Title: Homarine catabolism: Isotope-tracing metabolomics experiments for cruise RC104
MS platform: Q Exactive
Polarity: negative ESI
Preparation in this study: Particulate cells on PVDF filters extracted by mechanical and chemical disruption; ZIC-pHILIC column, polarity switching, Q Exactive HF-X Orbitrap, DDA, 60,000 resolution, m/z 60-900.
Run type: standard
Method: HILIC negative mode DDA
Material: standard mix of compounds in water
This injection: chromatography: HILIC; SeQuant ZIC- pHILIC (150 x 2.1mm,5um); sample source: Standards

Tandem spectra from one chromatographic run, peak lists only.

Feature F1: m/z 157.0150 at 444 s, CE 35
strong, 40-100%: 93.0527; 157.0153 | medium, 10-40%: 90.9702; 92.0494; 111.0189; 113.0228; 130.0400 | weak, 0-10%: 65.0133; 74.9926; 78.9721; 79.9800; 91.0290; 112.0223; 115.0291

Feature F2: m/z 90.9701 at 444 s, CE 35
strong, 40-100%: 74.9896; 90.9702 | medium, 10-40%: 50.0025 | weak, 0-10%: 58.0863; 59.0127; 59.9661; 64.0181; 65.0133; 75.9610

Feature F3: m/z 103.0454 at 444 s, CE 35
strong, 40-100%: 57.0334; 85.0283 | medium, 10-40%: 101.0233 | weak, 0-10%: 59.0491

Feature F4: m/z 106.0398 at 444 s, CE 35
strong, 40-100%: 106.0399 | medium, 10-40%: 64.0181; 65.0133 | weak, 0-10%: 59.9954; 70.0589; 72.8850; 94.0373; 104.0312

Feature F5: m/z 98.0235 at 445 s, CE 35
strong, 40-100%: 98.0236 | weak, 0-10%: 70.0286; 79.0262; 81.9520; 95.9790

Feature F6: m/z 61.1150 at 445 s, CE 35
strong, 40-100%: 60.9919

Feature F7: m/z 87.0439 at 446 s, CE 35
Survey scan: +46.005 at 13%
strong, 40-100%: 87.0440 | weak, 0-10%: 58.7980; 72.5598; 75.9020; 79.4194

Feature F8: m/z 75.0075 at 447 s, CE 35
strong, 40-100%: 59.9661

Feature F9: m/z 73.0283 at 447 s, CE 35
strong, 40-100%: 73.0283 | weak, 0-10%: 72.9920

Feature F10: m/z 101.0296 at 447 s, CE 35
strong, 40-100%: 57.0334 | weak, 0-10%: 54.9093; 73.0283; 83.0125

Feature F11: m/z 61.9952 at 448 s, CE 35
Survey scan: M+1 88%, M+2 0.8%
strong, 40-100%: 61.9872 | medium, 10-40%: 61.9952

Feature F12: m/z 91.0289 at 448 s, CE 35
strong, 40-100%: 74.9896; 91.0290 | medium, 10-40%: 50.0024; 59.9661; 75.9610 | weak, 0-10%: 56.0437; 59.0127; 61.9888; 64.0181; 70.0710; 79.0419
